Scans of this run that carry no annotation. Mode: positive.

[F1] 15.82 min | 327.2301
Product m/z|Int.
55.0516|91.1
89.0598|22.5
95.0836|30.2
117.0375|80.6
117.0775|4.9
125.0954|51.1
139.0754|66.1
139.1099|7.6
149.1299|46.5
161.0950|9.9
163.1499|18.0
215.0373|39.4
223.1678|94.4
244.9271|42.4
249.1620|36.7
253.0422|15.8
267.1685|33.4
276.8905|4.4
282.1810|38.0
284.0544|25.5
285.0049|50.3
295.1910|100.0
296.1031|27.0
296.2993|43.2
318.7498|48.3
319.1903|18.4
323.0857|17.3

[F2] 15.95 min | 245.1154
Product m/z|Int.
56.9639|78.2
57.0676|41.9
69.0673|21.6
70.9789|82.2
84.9606|59.2
138.9145|45.9
138.9462|4.4
153.0002|35.6
169.0279|16.2
183.0152|99.6
184.9127|25.1
199.0490|76.7
199.0766|43.4
202.9142|56.4
209.1658|50.0
213.0242|100.0
226.9678|19.2
227.1415|23.8

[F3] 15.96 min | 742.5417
Product m/z|Int.
535.6644|1.0
677.6003|1.1
683.4566|3.8
683.4898|1.7
727.9022|0.7
728.5209|2.2
731.5300|1.2
742.5404|100.0

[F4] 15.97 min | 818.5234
Product m/z|Int.
86.1007|0.5
100.1099|1.1
465.0334|1.2
522.2991|2.2
562.2838|2.5
756.5456|0.6
772.5032|0.5
795.2809|1.4
818.5239|100.0

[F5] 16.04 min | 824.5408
Product m/z|Int.
85.0653|4.4
86.0951|9.3
146.9813|26.4
201.1263|4.3
237.1445|4.9
551.4998|5.0
573.4879|12.9
697.4784|43.0
756.5522|100.0
757.5552|23.9

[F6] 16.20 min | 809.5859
Product m/z|Int.
184.0726|7.4
185.0750|0.6
254.2487|0.9
453.4821|1.1
736.5671|0.6
780.8621|0.6
789.4603|0.5
794.1616|1.1
808.0250|5.2
809.5861|100.0

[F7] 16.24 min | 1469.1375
Product m/z|Int.
86.0934|5.9
104.1069|4.2
184.0740|74.5
185.0773|7.4
198.0868|3.6
734.5696|40.4
735.5730|56.2
1469.1346|100.0

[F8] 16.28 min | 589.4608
Product m/z|Int.
74.0965|46.6
199.9995|26.5
277.2152|43.7
319.1530|53.9
542.1182|11.4
542.8625|17.9
544.8246|27.8
545.4339|41.0
558.1246|59.3
571.7164|100.0
579.7192|12.8
580.3838|76.5
586.5486|12.4

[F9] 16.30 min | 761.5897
Product m/z|Int.
184.0739|100.0
185.0770|21.0
761.5864|12.8

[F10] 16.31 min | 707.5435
Product m/z|Int.
184.0742|100.0
185.0772|19.1
707.5428|11.2

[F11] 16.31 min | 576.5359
Product m/z|Int.
90.9763|35.3
99.1162|37.5
109.0966|19.1
110.1043|13.1
116.0686|50.9
123.0438|16.3
149.0625|25.5
187.2254|17.9
306.1577|24.0
307.1785|100.0
336.1349|17.0
337.1058|31.4
391.2545|44.4
430.2994|13.0
434.7254|59.4
456.3316|46.6
464.3035|23.0
476.1322|29.4
477.3515|23.6
480.3282|18.7
509.4527|24.9
528.1456|18.9
530.3384|52.1
531.3151|13.3
532.3867|37.5
536.8167|69.1
543.2606|35.9
558.3329|18.6

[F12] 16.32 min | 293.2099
Product m/z|Int.
64.9766|56.8
95.0857|80.3
104.1047|43.0
127.0071|44.5
127.0378|25.5
137.0251|45.8
149.0215|100.0
151.0743|77.4
163.0407|27.9
217.0260|30.2
230.9679|63.1
235.0487|22.3
243.0487|16.0
245.1836|14.5
275.2039|27.3
275.2209|12.0
283.8463|9.1
293.2083|92.3

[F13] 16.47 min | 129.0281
Product m/z|Int.
72.9413|1.8
84.9602|5.6
85.0106|2.9
97.0050|22.9
100.9303|17.6
109.0263|5.0
112.9802|4.8
127.0381|1.0
129.0296|100.0

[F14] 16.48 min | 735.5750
Product m/z|Int.
184.0741|100.0
185.0775|10.9
735.5748|10.5

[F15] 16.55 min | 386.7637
Product m/z|Int.
83.0834|6.1
85.1033|4.2
86.0966|35.0
95.0843|6.2
104.1062|4.2
151.1456|5.0
163.0172|9.1
164.0189|5.4
295.1941|100.0
296.1980|8.2

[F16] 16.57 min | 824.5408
Product m/z|Int.
86.0955|6.9
146.9828|14.8
573.4816|9.2
697.4775|23.4
698.4785|8.1
756.5516|100.0
757.5585|19.6
801.5281|5.4

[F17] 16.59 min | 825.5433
Product m/z|Int.
86.0954|19.0
124.0794|7.4
146.9812|15.5
184.0721|9.4
324.2072|4.6
500.3105|5.9
505.3442|5.4
551.5077|6.7
552.5129|10.0
573.4926|8.9
574.4896|21.4
697.4837|4.1
698.4834|38.4
699.4909|7.4
756.5491|12.3
757.5568|100.0
758.5608|19.7
780.5506|8.3

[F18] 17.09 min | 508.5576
Product m/z|Int.
458.9698|1.0
462.2580|1.6
477.2686|1.0
477.8160|0.7
492.3883|1.0
508.5576|100.0

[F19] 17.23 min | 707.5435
Product m/z|Int.
184.0743|100.0
185.0775|19.4
707.5423|11.4

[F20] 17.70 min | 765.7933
Product m/z|Int.
184.0803|7.6
186.2223|6.7
369.3850|93.4
370.3882|8.9
397.4165|100.0
398.4211|8.8
478.3311|21.0
479.3349|10.1
498.3001|4.5
502.3302|9.5
575.4936|4.5
625.5246|4.6

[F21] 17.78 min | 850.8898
Product m/z|Int.
85.0997|4.3
86.0946|13.3
104.1099|4.7
184.0715|9.6
185.0721|4.6
186.2224|8.4
369.3818|22.5
370.3948|6.7
397.4166|86.2
398.4191|91.7
453.4789|100.0
454.4393|6.7
454.4821|92.8
467.2478|4.2
478.3287|6.0
479.3289|4.5
481.5025|5.0
482.5121|6.9
577.8688|5.3
723.4957|8.7
782.5631|11.7
783.5607|7.4
804.5364|4.8

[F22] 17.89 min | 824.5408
Product m/z|Int.
269.7894|0.5
546.3991|0.6
697.4686|1.8
756.5522|4.7
760.7516|1.7
774.5421|0.8
792.5000|1.3
802.4114|0.5
804.5014|1.3
808.5897|0.9
815.4808|2.1
816.7272|2.9
819.5417|0.8
820.7358|0.7
824.5397|100.0

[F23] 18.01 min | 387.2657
Product m/z|Int.
86.0969|13.4
163.0164|7.1
295.1960|100.0
296.1987|18.2

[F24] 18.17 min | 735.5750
Product m/z|Int.
184.0740|100.0
185.0764|21.1
735.5728|11.4

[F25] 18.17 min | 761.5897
Product m/z|Int.
184.0732|100.0
185.0792|20.9
761.5892|11.8

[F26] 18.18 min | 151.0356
Product m/z|Int.
84.9600|6.1
87.9533|2.8
88.9753|5.0
88.9974|1.5
102.9502|2.1
103.0144|10.7
104.9577|3.7
104.9763|0.9
109.0641|2.1
116.9846|4.7
118.9326|3.7
118.9859|20.5
119.0114|10.6
132.9547|2.2
133.0248|17.3
140.9427|1.8
141.9809|8.0
142.0103|1.2
151.0352|100.0

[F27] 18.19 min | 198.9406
Product m/z|Int.
58.0668|8.2
84.9594|100.0
98.9331|5.1
98.9853|4.5
104.9447|6.9
105.0102|8.6
108.9769|6.3
120.9521|6.2
124.9410|32.0
134.9923|5.6
135.0188|19.9
136.9837|8.1
137.0377|18.8
138.9630|6.4
138.9876|4.6
140.9813|5.5
150.9641|7.5
150.9986|15.5
152.9033|27.2
152.9472|7.4
162.8773|12.9
166.9040|6.5
166.9509|26.0
166.9703|12.6
167.0518|9.7
168.9794|5.1
169.0100|5.8
180.9740|19.9

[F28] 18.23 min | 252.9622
Product m/z|Int.
71.0838|16.8
84.9588|52.4
119.0526|30.1
122.0974|17.7
128.9580|15.1
137.0663|29.7
144.9370|28.3
170.9231|20.0
174.9538|63.5
176.9598|21.8
188.9041|19.4
188.9423|20.6
190.9419|37.5
191.9472|19.1
200.9633|25.9
202.9607|86.1
206.9611|39.6
206.9827|25.3
208.9216|33.4
208.9521|32.3
214.9456|40.4
216.9368|100.0
217.9290|20.2
220.9682|22.8
220.9906|23.7
221.1116|17.6
232.9503|13.4
234.9473|99.5

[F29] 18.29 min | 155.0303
Product m/z|Int.
122.9301|8.3
123.0031|100.0
155.0304|40.0

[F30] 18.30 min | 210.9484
Product m/z|Int.
84.9581|16.0
100.9325|4.4
149.0157|3.6
150.9189|13.0
150.9425|2.4
162.9503|3.8
164.9588|8.0
170.9348|8.3
174.9912|14.2
178.8983|16.4
178.9593|51.7
178.9885|2.5
179.0338|2.2
182.9341|14.1
190.9453|5.0
192.9364|10.3
193.0448|27.6
194.9571|20.1
194.9828|18.5
201.9075|34.4
210.9470|100.0

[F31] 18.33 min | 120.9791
Product m/z|Int.
56.9424|11.1
59.0076|18.3
72.9853|11.7
75.0034|12.0
84.9600|4.7
86.9525|6.4
88.9527|100.0
88.9801|10.5
89.0180|11.2
90.9951|15.2
93.0562|5.4
111.9262|7.2

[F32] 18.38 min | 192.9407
Product m/z|Int.
57.0336|4.3
72.9871|10.4
81.9491|17.2
82.9509|26.6
84.9601|100.0
88.0007|10.0
100.9940|9.3
102.9461|11.0
103.0133|20.8
112.9633|5.2
113.0008|8.7
116.9337|5.4
116.9867|8.9
118.9378|11.5
121.0057|4.1
127.9492|5.3
128.9624|10.7
129.9463|5.2
131.0085|37.0
132.9705|13.8
160.9354|7.3
160.9530|4.1
161.0205|57.0
174.9762|28.8

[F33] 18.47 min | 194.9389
Product m/z|Int.
84.9594|22.9
127.0782|14.5
127.1403|1.1
130.9430|10.6
147.0232|6.7
148.9558|10.1
149.0179|6.5
162.9276|11.5
162.9439|14.6
162.9880|23.4
163.0154|17.1
176.9526|25.3
176.9634|23.9
176.9867|8.3
177.0358|18.3
177.0656|1.6
185.9351|5.7
194.9358|100.0

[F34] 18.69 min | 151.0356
Product m/z|Int.
56.9343|6.2
60.9869|5.1
73.9388|17.0
75.0026|6.1
84.9594|33.2
86.9552|21.0
88.0003|6.6
88.9620|5.3
88.9969|17.0
92.9987|8.0
100.9527|6.5
103.0146|100.0
104.9627|8.7
118.9216|16.1
119.0092|13.8
133.0264|34.9
134.0256|8.7
146.9517|4.3

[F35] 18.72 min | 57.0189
Product m/z|Int.
55.0023|61.4
55.0557|100.0

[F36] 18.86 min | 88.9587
Product m/z|Int.
55.9348|73.4
56.9414|100.0
56.9654|32.0
59.0298|68.0
60.9567|17.4
60.9722|60.4
60.9874|85.5
71.9274|79.1
72.0804|27.6
72.9355|56.1
72.9529|8.0
84.9610|34.7
86.9510|36.3

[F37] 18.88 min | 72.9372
Product m/z|Int.
55.0530|55.4
55.9345|100.0
58.9683|45.1
63.9670|48.5
63.9779|11.6
72.9373|83.3

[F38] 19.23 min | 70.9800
Product m/z|Int.
56.9650|21.5
70.9811|100.0

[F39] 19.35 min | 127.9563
Product m/z|Int.
51.9387|100.0
56.9418|27.7
58.9666|71.3
67.9341|18.6
72.9383|42.7
82.9792|30.4
93.9988|33.8
96.9379|46.1
98.9427|60.1
99.9315|88.4
109.9402|34.2

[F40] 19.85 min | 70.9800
Product m/z|Int.
70.9801|19.2
71.0116|2.9
71.0495|100.0
71.0912|1.4
71.1012|1.0

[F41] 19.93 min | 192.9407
Product m/z|Int.
56.9393|7.4
84.9598|100.0
88.9514|7.4
100.9332|11.9
118.9428|5.8
128.9657|36.1
130.9597|5.6
134.9424|9.5
146.9358|4.8
156.9972|7.2
160.9855|8.2
174.9346|19.9
192.9399|16.7

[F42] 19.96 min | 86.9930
Product m/z|Int.
68.9825|85.1
86.9931|100.0

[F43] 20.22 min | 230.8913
Product m/z|Int.
84.9599|96.3
89.9699|8.7
122.9111|11.9
134.9444|12.5
139.0301|4.2
152.9009|24.9
156.8929|74.1
157.0059|27.9
166.9016|7.1
166.9271|8.7
166.9592|8.8
167.0282|8.9
167.0542|4.4
171.0821|9.7
174.9012|4.1
175.8970|31.1
180.8665|13.8
180.9754|100.0
182.9330|63.5
194.9084|18.7
198.9399|97.8
212.8848|8.1
212.9411|18.2
214.0454|22.3

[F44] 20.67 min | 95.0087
Product m/z|Int.
64.9993|11.6
67.9743|3.8
71.9690|10.1
71.9848|1.8
76.9660|3.5
76.9978|9.1
92.9921|15.1
95.0087|100.0

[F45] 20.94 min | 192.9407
Product m/z|Int.
74.9551|8.9
84.9607|100.0
89.0760|4.4
100.9303|14.0
114.9741|5.2
114.9875|6.0
116.9772|9.3
118.9374|5.0
120.9256|8.2
126.9685|9.7
128.9635|6.0
132.9890|13.6
140.0027|9.4
146.9578|7.6
156.9316|7.5
156.9538|7.8
192.9409|14.4

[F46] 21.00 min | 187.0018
Product m/z|Int.
56.9631|32.3
58.9604|16.9
84.9602|23.0
88.9875|8.4
96.9409|30.2
97.0314|11.1
98.9777|12.0
108.9694|7.7
109.0984|14.0
116.9770|26.4
118.9166|13.9
122.9438|17.1
124.9659|100.0
124.9972|5.5
135.9066|10.2
136.9319|69.1
138.9780|32.0
140.9206|10.5
140.9535|23.0
150.9127|15.8
150.9242|6.0
154.9752|54.5
156.9835|17.9
158.9287|13.5
168.8836|22.5
168.9478|28.4
172.9872|17.4
178.1099|4.6

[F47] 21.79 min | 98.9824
Product m/z|Int.
55.9786|4.4
56.9657|6.9
60.9867|11.1
61.9923|7.9
62.9627|7.8
62.9832|17.8
70.9408|18.0
70.9805|20.9
71.0490|16.1
78.9837|10.1
80.9479|12.9
80.9733|100.0
81.9570|9.3
98.9855|80.9

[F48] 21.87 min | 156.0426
Product m/z|Int.
67.9986|47.4
78.9837|39.5
80.0576|9.1
80.9660|100.0
80.9928|9.4
95.0063|26.6
99.9081|8.4
100.9542|33.1
106.9510|31.8
112.0524|61.1
119.9533|20.2
128.9620|14.1
132.1574|11.0
138.0177|20.8
156.0411|72.0

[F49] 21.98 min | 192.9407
Product m/z|Int.
56.9647|9.7
68.9979|9.7
84.9602|100.0
86.9903|8.1
107.0470|6.8
114.9868|4.5
136.9216|4.1
142.9532|9.8
146.9224|9.0
146.9585|7.3
156.9556|16.5
160.9214|9.7
162.9310|14.6
164.9608|4.1
165.9364|14.4
172.9315|8.5
174.9649|14.2

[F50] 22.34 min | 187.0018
Product m/z|Int.
78.9637|7.5
84.9596|49.1
95.0120|18.0
108.9731|16.1
118.9201|11.1
122.9480|20.3
124.9671|38.8
126.8970|19.5
136.9317|26.6
137.0408|6.8
138.9811|100.0
140.9121|8.6
141.1290|4.8
142.9155|17.1
146.9322|10.9
150.9154|12.2
154.9680|28.8
158.8919|10.0
158.9616|16.0
168.8830|5.0
168.9373|6.1
168.9582|27.8
168.9904|19.2

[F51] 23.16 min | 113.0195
Product m/z|Int.
58.9605|8.8
84.9598|42.8
84.9823|5.5
92.9953|7.4
93.0119|7.0
95.0085|100.0
113.0185|55.6

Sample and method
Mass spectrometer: 6545 Q-TOF LC/MS
Sample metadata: run type: blank
Data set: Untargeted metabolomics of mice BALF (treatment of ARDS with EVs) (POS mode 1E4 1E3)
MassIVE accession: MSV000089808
